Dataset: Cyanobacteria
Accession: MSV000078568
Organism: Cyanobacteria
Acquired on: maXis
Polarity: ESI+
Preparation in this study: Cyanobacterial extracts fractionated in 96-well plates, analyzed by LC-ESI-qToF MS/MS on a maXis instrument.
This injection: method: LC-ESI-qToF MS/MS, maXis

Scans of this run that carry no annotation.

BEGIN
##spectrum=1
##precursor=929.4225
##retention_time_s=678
* 142.043=6
* 170.951=10
* 226.950=6
* 261.136=6
* 311.297=5
* 345.020=5
* 362.903=5
* 494.557=5
* 509.338=6
* 544.230=5
* 565.251=4
* 583.250=13
* 584.260=7
* 585.259=5
* 586.290=6
* 590.408=6
* 605.237=14
* 628.264=5
* 648.188=5
* 726.486=5
* 736.524=4
* 764.513=5
* 773.647=4
* 787.034=5
* 798.512=6
* 809.423=4
* 860.814=5
* 861.170=4
* 861.476=100
* 862.480=32
* 863.478=24
* 864.488=10
* 875.408=5
* 884.997=5
* 926.732=7
* 927.730=5
END

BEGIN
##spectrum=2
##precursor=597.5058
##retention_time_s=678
* 119.088=37
* 143.086=34
* 158.965=38
* 186.890=40
* 202.082=41
* 212.235=42
* 221.158=50
* 226.951=68
* 261.171=37
* 287.153=57
* 312.337=37
* 341.365=43
* 356.291=55
* 360.224=42
* 362.924=37
* 371.092=38
* 382.453=39
* 430.912=32
* 441.230=43
* 457.855=35
* 459.342=41
* 497.282=100
* 498.270=67
* 498.838=33
* 515.229=34
* 540.591=45
* 567.401=37
* 594.307=44
* 594.344=36
* 594.654=40
* 595.161=34
* 595.253=38
* 595.381=89
* 595.461=37
* 595.729=56
* 595.854=44
END

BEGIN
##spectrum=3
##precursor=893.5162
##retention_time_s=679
* 226.952=2
* 538.239=4
* 539.242=100
* 540.246=37
* 541.245=4
* 555.243=3
* 611.274=3
* 614.246=2
* 615.255=7
* 616.257=5
* 889.566=2
END

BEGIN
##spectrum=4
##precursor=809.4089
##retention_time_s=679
* 146.118=67
* 149.138=29
* 175.139=29
* 207.103=27
* 270.987=27
* 285.237=28
* 301.180=28
* 324.291=33
* 329.024=28
* 368.886=28
* 383.281=28
* 391.267=28
* 409.927=26
* 414.229=51
* 424.318=26
* 455.090=31
* 460.271=31
* 497.327=31
* 498.317=33
* 517.326=32
* 523.602=26
* 553.202=66
* 555.222=49
* 569.343=32
* 581.242=29
* 583.254=100
* 583.353=31
* 584.256=33
* 586.270=26
* 623.612=30
* 629.515=31
* 681.418=36
* 761.576=28
* 767.530=29
* 807.553=69
* 807.735=35
END

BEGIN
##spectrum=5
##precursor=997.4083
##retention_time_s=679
* 180.958=9
* 232.946=10
* 243.992=10
* 270.985=9
* 288.993=8
* 292.965=8
* 456.841=8
* 462.216=10
* 483.427=8
* 495.566=8
* 523.583=13
* 540.465=7
* 573.603=10
* 584.252=8
* 605.232=10
* 623.248=10
* 773.507=11
* 859.861=8
* 860.492=8
* 861.481=100
* 862.482=33
* 863.480=15
* 864.494=10
* 865.542=10
* 889.738=9
* 905.029=8
* 929.454=13
* 929.490=30
* 936.782=8
* 949.722=9
* 951.433=11
* 952.462=10
* 992.755=8
* 994.537=8
* 995.435=8
* 995.843=12
END

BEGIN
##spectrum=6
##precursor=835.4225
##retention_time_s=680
* 111.861=13
* 146.978=11
* 155.065=11
* 200.974=12
* 226.950=31
* 230.993=14
* 244.864=13
* 261.222=12
* 296.083=11
* 301.212=18
* 313.268=21
* 341.050=11
* 353.270=11
* 375.251=29
* 419.352=13
* 424.347=13
* 427.246=12
* 428.218=14
* 495.292=17
* 495.587=11
* 522.604=11
* 555.229=34
* 581.226=11
* 607.254=15
* 607.418=12
* 609.244=12
* 613.479=100
* 614.481=11
* 644.538=11
* 747.505=11
* 773.510=48
* 786.432=13
* 801.508=13
* 817.504=12
* 832.565=23
* 833.449=16
END

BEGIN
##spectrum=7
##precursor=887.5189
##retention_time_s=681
* 143.111=5
* 173.138=5
* 226.956=5
* 271.265=5
* 344.256=5
* 414.230=8
* 459.233=7
* 494.570=5
* 531.245=6
* 535.267=7
* 539.239=100
* 540.250=6
* 551.263=10
* 554.273=5
* 555.245=5
* 559.221=6
* 583.231=6
* 590.244=5
* 591.260=10
* 592.251=5
* 593.269=5
* 608.260=5
* 609.264=8
* 613.292=5
* 615.260=5
* 641.670=5
* 665.495=5
* 747.494=12
* 776.397=5
* 839.463=5
* 840.663=5
* 883.652=17
* 884.647=8
* 885.462=10
* 885.518=5
* 885.712=7
END

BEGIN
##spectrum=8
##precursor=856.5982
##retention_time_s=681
* 158.970=7
* 196.181=8
* 216.964=10
* 246.001=10
* 261.006=7
* 261.057=9
* 270.981=14
* 271.993=9
* 275.103=8
* 281.133=8
* 288.992=7
* 301.227=8
* 314.277=8
* 316.925=8
* 399.727=9
* 494.561=14
* 497.305=14
* 499.903=9
* 533.399=7
* 548.176=8
* 583.251=100
* 584.258=16
* 585.247=10
* 599.443=7
* 605.238=77
* 606.232=12
* 612.646=18
* 613.646=8
* 637.408=8
* 755.560=8
* 805.495=9
* 852.702=12
* 853.536=14
* 854.639=54
* 854.799=8
* 854.859=8
END

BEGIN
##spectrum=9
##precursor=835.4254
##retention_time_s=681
* 98.100=7
* 169.047=8
* 199.147=9
* 212.977=6
* 226.953=10
* 227.954=7
* 301.209=12
* 311.169=8
* 313.269=12
* 335.256=11
* 337.697=9
* 353.265=18
* 354.268=7
* 357.241=15
* 362.936=8
* 375.248=25
* 408.247=8
* 475.148=7
* 508.289=6
* 523.610=7
* 555.219=25
* 565.244=7
* 607.251=12
* 608.258=11
* 609.257=7
* 612.814=6
* 613.477=100
* 614.481=43
* 702.862=7
* 730.506=6
* 732.233=7
* 741.536=7
* 773.517=17
* 798.023=8
* 833.531=8
* 833.600=11
END

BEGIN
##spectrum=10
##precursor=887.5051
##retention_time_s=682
* 186.963=8
* 246.145=6
* 313.276=7
* 335.251=6
* 365.218=6
* 378.081=8
* 391.258=7
* 414.232=6
* 478.240=10
* 494.567=9
* 501.297=6
* 532.243=9
* 535.272=9
* 538.230=6
* 538.771=8
* 539.242=100
* 549.260=7
* 550.257=9
* 551.256=9
* 560.245=6
* 570.266=7
* 591.260=19
* 592.269=14
* 608.259=11
* 608.299=13
* 609.266=10
* 610.276=9
* 664.710=6
* 702.864=9
* 747.493=21
* 748.506=16
* 750.503=11
* 883.662=24
* 884.664=8
* 885.475=17
* 885.639=15
END

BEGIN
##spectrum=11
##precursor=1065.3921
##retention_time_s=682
* 184.881=7
* 199.150=6
* 232.942=7
* 300.927=9
* 355.089=7
* 366.901=8
* 378.805=6
* 413.989=9
* 448.334=7
* 461.321=8
* 528.456=7
* 566.887=7
* 583.261=7
* 609.415=7
* 626.895=7
* 640.441=7
* 651.112=7
* 671.428=9
* 790.485=8
* 861.479=100
* 862.477=44
* 863.477=21
* 864.478=9
* 866.472=7
* 866.771=7
* 867.515=7
* 880.459=9
* 883.465=8
* 929.474=16
* 931.433=7
* 985.156=9
* 998.469=8
* 1021.441=7
* 1047.792=8
* 1061.434=8
* 1062.704=7
END

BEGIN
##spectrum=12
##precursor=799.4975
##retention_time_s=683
* 93.071=6
* 135.074=7
* 147.113=6
* 185.049=7
* 201.076=7
* 203.047=6
* 305.217=8
* 325.209=6
* 335.255=9
* 336.271=14
* 337.270=15
* 338.288=7
* 349.200=6
* 353.262=6
* 359.242=7
* 365.272=8
* 387.258=8
* 488.340=6
* 496.577=7
* 500.344=6
* 512.661=7
* 519.206=7
* 519.290=42
* 520.292=20
* 521.309=100
* 521.372=7
* 522.314=10
* 522.596=10
* 547.320=6
* 592.458=7
* 666.390=6
* 683.878=9
* 735.502=8
* 795.597=7
* 797.448=12
* 797.518=41
END
